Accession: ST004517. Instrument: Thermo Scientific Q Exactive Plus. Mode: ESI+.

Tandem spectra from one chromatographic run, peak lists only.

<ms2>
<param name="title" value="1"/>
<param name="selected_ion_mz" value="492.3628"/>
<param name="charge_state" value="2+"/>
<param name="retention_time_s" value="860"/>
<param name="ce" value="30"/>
<mz_array>89.0598 85.1013 71.0860 133.0859 710.4537 87.0441 768.4955 141.1638 117.0909 177.1122 693.4276 711.4583 99.1168 101.0598 73.0288 769.4980 347.2179 221.1390 102.0675 131.0704 751.4715 405.2588 103.0753 86.1048 69.0705 413.7712 124.0807 90.0631 80.0547 250.1593 694.4308</mz_array>
<intensity_array>100 97 77 61 41 32 25 21 20 19 15 14 14 12 10 10 7 7 7 7 6 6 5 5 5 5 5 4 4 4 4</intensity_array>
</ms2>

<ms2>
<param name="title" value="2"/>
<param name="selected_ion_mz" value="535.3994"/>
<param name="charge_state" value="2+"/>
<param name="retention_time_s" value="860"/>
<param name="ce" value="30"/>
<mz_array>117.0909 175.1328 233.1748 115.0754 89.0597 101.0596 87.0441 820.5968 762.5558 291.2166 99.0803 204.1538 349.2587 878.6351 133.0858 157.1227 85.1013 101.0962 407.3008</mz_array>
<intensity_array>100 44 24 19 14 14 13 11 10 10 8 6 6 5 5 5 5 4 4</intensity_array>
</ms2>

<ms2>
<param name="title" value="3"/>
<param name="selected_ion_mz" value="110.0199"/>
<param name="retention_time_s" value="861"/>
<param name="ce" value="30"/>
<mz_array>72.2704 96.0101 101.1850</mz_array>
<intensity_array>100 96 85</intensity_array>
</ms2>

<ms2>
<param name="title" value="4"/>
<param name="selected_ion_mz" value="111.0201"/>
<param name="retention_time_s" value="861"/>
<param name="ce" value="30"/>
<mz_array>97.4222 97.4289 89.2321 64.4034 77.2302</mz_array>
<intensity_array>100 50 22 20 20</intensity_array>
</ms2>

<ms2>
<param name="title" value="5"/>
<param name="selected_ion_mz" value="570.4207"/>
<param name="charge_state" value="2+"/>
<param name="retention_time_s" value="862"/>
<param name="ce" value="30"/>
<mz_array>570.4205 85.1013 89.0598 133.0859 327.2015 355.1965 141.1636 177.1119 205.1071 99.1168 117.0911 87.0441 249.1335 553.4361 103.0754 221.1382 175.1332 101.0597 413.2370 115.0755 525.4000 131.0704 273.2424</mz_array>
<intensity_array>100 40 29 21 9 8 8 5 5 5 4 4 3 3 3 2 2 2 2 2 2 2 2</intensity_array>
</ms2>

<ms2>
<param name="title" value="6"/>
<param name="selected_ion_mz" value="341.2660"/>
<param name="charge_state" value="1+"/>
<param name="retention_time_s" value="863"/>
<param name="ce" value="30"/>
<mz_array>341.2663 67.9894</mz_array>
<intensity_array>100 1</intensity_array>
</ms2>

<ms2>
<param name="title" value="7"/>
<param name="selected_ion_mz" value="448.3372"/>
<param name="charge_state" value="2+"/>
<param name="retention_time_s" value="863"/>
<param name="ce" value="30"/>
<mz_array>89.0598 85.1014 71.0860 133.0859 622.4003 87.0442 177.1122 117.0910 605.3754 680.4425 141.1637 361.2331 99.1168 73.0289 623.4049 102.0676 221.1384 131.0702 124.0808 69.0704 73.0652 83.0856 332.2130 235.1532 681.4479</mz_array>
<intensity_array>100 83 77 53 26 25 17 13 13 12 12 10 9 8 8 5 5 5 5 5 4 4 4 4 4</intensity_array>
</ms2>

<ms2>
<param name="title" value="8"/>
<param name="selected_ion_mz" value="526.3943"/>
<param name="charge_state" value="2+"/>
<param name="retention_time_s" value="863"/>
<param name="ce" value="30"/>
<mz_array>526.3945 85.1013 73.0289 89.0598 133.0859 283.1752 141.1637 311.1700 205.1073 177.1120 99.1168 369.2117 481.3735 341.2173 87.0442 103.0753 117.0911</mz_array>
<intensity_array>100 61 50 37 24 20 11 11 10 8 7 5 5 4 3 3 3</intensity_array>
</ms2>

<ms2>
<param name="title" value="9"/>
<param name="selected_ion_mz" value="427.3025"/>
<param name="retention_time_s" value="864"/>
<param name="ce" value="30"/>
<mz_array>427.3027 71.0860 85.1014 57.0704 89.0596 59.0498</mz_array>
<intensity_array>100 1 1 1 1 1</intensity_array>
</ms2>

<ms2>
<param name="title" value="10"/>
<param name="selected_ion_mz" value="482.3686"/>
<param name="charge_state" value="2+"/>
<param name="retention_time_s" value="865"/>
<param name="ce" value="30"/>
<mz_array>482.3682 85.1013 71.0860 73.0288 89.0597 239.1488 133.0858 141.1636 437.3470 325.1857 297.1906 267.1437 99.1167 249.1332 465.3351 177.1121 87.0441 205.1069 103.0753 117.0910</mz_array>
<intensity_array>100 88 77 65 43 35 33 19 15 14 14 13 12 7 6 5 5 5 5 4</intensity_array>
</ms2>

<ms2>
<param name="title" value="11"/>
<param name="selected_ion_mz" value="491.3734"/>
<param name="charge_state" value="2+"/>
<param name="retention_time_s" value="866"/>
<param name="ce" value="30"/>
<mz_array>117.0909 175.1329 233.1751 87.0441 115.0752 291.2163 204.1540 108.0856 474.3459 262.1954 99.0803 349.2598 407.3017 101.0960 101.0597 732.5452 790.5945 157.1223 118.0941 176.1363 474.8479 674.5040</mz_array>
<intensity_array>100 52 34 18 16 12 11 9 8 8 8 7 7 7 6 6 6 5 5 4 4 4</intensity_array>
</ms2>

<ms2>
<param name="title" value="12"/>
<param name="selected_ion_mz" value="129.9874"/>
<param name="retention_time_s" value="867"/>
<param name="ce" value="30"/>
<mz_array>70.0089 50.0024 56.0145 56.9550</mz_array>
<intensity_array>100 83 74 62</intensity_array>
</ms2>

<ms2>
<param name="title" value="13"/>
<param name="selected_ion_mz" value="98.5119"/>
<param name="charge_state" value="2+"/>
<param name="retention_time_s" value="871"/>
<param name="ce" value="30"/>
<mz_array>67.9666 57.9353 72.9375 90.9476 56.9429 135.7570 90.1592 139.8184 133.6018 120.8185 123.3937 62.7617</mz_array>
<intensity_array>100 67 42 25 21 16 15 15 14 14 13 13</intensity_array>
</ms2>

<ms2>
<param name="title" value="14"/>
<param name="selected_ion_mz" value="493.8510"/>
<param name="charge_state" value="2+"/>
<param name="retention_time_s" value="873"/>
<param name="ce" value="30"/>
<mz_array>117.0909 186.1237 81.0313 679.4594 737.5023 175.1327 795.5419 233.1750 215.1451 244.1652 389.2496 621.4174 738.5032 115.0752 447.2908 680.4642 273.1886 157.1030 505.3338 796.5474 563.3763 291.2171 71.0861 99.0805 331.2096 313.1978 485.3397 101.0598 97.4264 85.1014 853.5835 186.6252 157.1227 622.4223 101.0964 244.6662</mz_array>
<intensity_array>100 58 57 56 55 46 34 29 26 25 25 25 23 22 21 19 17 15 14 14 14 12 11 11 11 10 10 9 9 9 8 8 8 8 7 7</intensity_array>
</ms2>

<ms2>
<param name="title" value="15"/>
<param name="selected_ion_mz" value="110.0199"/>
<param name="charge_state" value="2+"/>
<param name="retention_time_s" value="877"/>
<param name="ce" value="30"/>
<mz_array>67.8819 97.4218 61.1176 53.5339 75.9509</mz_array>
<intensity_array>100 38 12 12 12</intensity_array>
</ms2>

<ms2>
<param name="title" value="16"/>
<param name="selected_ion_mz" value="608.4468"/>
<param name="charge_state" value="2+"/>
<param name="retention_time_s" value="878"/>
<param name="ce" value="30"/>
<mz_array>117.0909 175.1328 115.0753 89.0598 101.0597 87.0441 233.1748 133.0864 908.6483 291.2166 157.1220 966.6990 850.6158 99.0805 792.5642 177.1123 97.4243 599.9344 101.0962 100.1121 851.6104 734.5304 237.0755 118.0944 253.1642 195.1230 349.2573 97.0648 967.6998</mz_array>
<intensity_array>100 47 29 25 24 23 23 15 14 11 10 10 10 9 8 8 8 7 6 6 6 6 5 5 5 5 5 4 4</intensity_array>
</ms2>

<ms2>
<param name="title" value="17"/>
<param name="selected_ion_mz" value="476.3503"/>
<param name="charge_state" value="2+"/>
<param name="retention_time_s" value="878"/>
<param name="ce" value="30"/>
<mz_array>87.0441 117.0909 175.1328 233.1747 115.0753 85.1013 71.0860 89.0595 99.0803 133.0862 760.5402 702.4997 291.2155 157.1223 407.3012 644.4565 101.0961 108.0857 349.2579 203.1273 262.1962 703.4951 204.1544</mz_array>
<intensity_array>100 77 35 20 18 15 15 13 10 10 10 10 9 7 7 6 5 5 5 5 5 5 4</intensity_array>
</ms2>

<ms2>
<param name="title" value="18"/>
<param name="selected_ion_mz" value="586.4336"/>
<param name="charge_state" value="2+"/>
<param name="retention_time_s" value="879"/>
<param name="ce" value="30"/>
<mz_array>117.0909 175.1328 115.0754 87.0441 89.0598 233.1750 101.0598 133.0855 922.6685 864.6266 291.2171 99.0807 806.5855 586.4395 407.3003 101.0961 97.4261 349.2570 748.5378 865.6200 157.1226 577.9185</mz_array>
<intensity_array>100 46 25 24 22 20 19 15 12 10 10 9 9 9 7 7 6 6 6 6 4 4</intensity_array>
</ms2>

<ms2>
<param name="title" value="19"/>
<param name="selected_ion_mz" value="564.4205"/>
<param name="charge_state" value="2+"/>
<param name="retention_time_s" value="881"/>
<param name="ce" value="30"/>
<mz_array>117.0909 175.1328 233.1748 115.0752 87.0442 101.0596 89.0598 99.0802 820.6038 878.6437 100.1120 291.2165 762.5540 101.0960 157.1226 349.2596 133.0864 407.3007 936.6793 118.0943 176.1368 97.0647</mz_array>
<intensity_array>100 49 24 23 20 18 17 12 12 11 9 8 8 6 6 6 6 5 5 4 4 4</intensity_array>
</ms2>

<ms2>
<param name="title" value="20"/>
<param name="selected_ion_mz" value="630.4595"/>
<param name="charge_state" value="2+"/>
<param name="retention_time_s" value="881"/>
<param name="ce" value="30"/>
<mz_array>117.0909 115.0753 87.0442 175.1328 89.0597 630.4689 133.0860 101.0596 233.1753 177.1119 193.0498 99.0806 97.0645 157.1223 894.6251 110.0361 101.0959 778.5504 291.2173 952.6695 297.1908 349.2581 239.1493 237.0754 159.1374 355.2326 264.2684 895.6330 116.0786 836.5851 206.0571 281.1018 97.4217 176.1365 131.0697 173.1163</mz_array>
<intensity_array>100 79 57 55 51 48 46 32 28 16 15 15 14 14 12 11 11 11 11 10 10 10 9 9 8 8 8 7 7 7 7 6 6 6 5 5</intensity_array>
</ms2>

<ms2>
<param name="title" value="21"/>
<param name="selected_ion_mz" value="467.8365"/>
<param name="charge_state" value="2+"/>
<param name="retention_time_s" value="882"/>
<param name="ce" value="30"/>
<mz_array>87.0442 117.0910 85.1014 89.0598 71.0860 175.1330 451.3627 133.0858 115.0754 233.1741 67.9750 141.1639 422.3542 157.1223 203.1275 108.0856 101.0960 97.4263 99.0802 177.1120 283.1750 253.1644 195.1228 88.0475 159.1378 103.0753</mz_array>
<intensity_array>100 31 29 28 27 20 17 14 13 12 11 8 7 7 7 7 6 6 6 6 5 5 4 4 4 4</intensity_array>
</ms2>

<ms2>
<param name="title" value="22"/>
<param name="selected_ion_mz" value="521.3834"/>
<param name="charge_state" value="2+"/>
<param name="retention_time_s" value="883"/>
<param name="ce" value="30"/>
<mz_array>89.0598 85.1013 117.0910 133.0859 87.0441 710.4567 115.0757 768.4921 175.1329 101.0597 769.4941 177.1124 141.1639 86.1050 100.1120 826.5325 772.2101 598.4531 99.1173 80.0549 751.4674 265.2741 73.0288 233.1748 88.4901 693.4224 175.1472 88.0477 264.2688 264.4386 287.2813 136.7944</mz_array>
<intensity_array>100 77 60 46 46 24 22 19 17 16 14 14 13 13 12 10 10 10 9 9 9 9 9 9 8 8 7 7 7 7 7 7</intensity_array>
</ms2>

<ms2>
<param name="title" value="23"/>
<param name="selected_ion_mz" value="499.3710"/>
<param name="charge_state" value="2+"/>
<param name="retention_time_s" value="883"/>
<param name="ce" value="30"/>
<mz_array>85.1013 89.0597 71.0860 133.0857 87.0441 724.4690 666.4264 117.0910 141.1636 177.1117 782.5141 99.1169 649.4046 667.4288 725.4696 73.0290 97.1014 707.4390 131.0704 73.0654 199.2061 83.0857 101.0964 101.0593 631.3833 102.0677</mz_array>
<intensity_array>100 97 78 51 38 37 32 31 20 14 13 12 12 10 9 9 7 7 6 6 5 5 5 5 5 4</intensity_array>
</ms2>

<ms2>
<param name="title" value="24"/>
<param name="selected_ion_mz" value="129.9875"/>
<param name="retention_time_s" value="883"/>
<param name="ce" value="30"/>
<mz_array>70.0087 72.2319 80.7720 96.3035 101.2803 102.4698 72.5495 110.9395 99.1397 62.6412 70.7846</mz_array>
<intensity_array>100 76 72 68 67 63 60 59 59 55 54</intensity_array>
</ms2>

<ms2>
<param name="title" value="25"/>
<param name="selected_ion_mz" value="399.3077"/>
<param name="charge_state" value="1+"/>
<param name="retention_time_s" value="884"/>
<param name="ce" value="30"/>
<mz_array>399.3078 149.0232</mz_array>
<intensity_array>100 1</intensity_array>
</ms2>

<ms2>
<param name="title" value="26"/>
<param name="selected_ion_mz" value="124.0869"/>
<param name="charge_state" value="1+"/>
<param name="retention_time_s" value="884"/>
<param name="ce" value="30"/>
<mz_array>68.2416 97.4210 97.4272 53.1601 52.4720 54.2185 52.0948</mz_array>
<intensity_array>100 37 32 19 18 16 16</intensity_array>
</ms2>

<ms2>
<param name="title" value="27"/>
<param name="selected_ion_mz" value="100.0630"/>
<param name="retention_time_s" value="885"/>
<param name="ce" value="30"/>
<mz_array>83.0857 55.0549 84.0887 87.1193</mz_array>
<intensity_array>100 53 6 5</intensity_array>
</ms2>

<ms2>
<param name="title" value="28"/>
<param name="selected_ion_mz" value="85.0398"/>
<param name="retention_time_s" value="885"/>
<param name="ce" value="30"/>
<mz_array>67.8994 57.4691</mz_array>
<intensity_array>100 14</intensity_array>
</ms2>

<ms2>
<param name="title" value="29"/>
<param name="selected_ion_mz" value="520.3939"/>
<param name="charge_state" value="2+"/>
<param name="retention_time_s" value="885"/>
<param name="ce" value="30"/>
<mz_array>117.0909 175.1327 87.0441 233.1745 115.0752 99.0802 101.0594 291.2166 157.1224 262.1946 732.5457 101.0960 204.1537 89.0596 349.2580 264.2680 790.5831 407.2990 118.0940 97.4271 503.3681 97.4208 108.0855 176.1358 85.1013</mz_array>
<intensity_array>100 50 30 29 25 13 13 12 10 10 9 8 8 8 7 7 7 7 7 6 6 5 5 5 4</intensity_array>
</ms2>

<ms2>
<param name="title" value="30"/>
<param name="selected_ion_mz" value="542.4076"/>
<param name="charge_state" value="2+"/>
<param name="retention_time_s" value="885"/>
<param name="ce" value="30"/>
<mz_array>117.0909 175.1328 233.1747 115.0752 101.0596 524.5029 85.1013 87.0443 89.0597 99.0804 291.2160 133.0855 108.0857 525.3856 157.1224 349.2582 834.6171 101.0960 407.3007 270.2782 776.5696 118.0947 97.0647</mz_array>
<intensity_array>100 54 24 20 18 15 14 12 12 10 9 8 7 7 7 7 6 6 6 5 5 5 4</intensity_array>
</ms2>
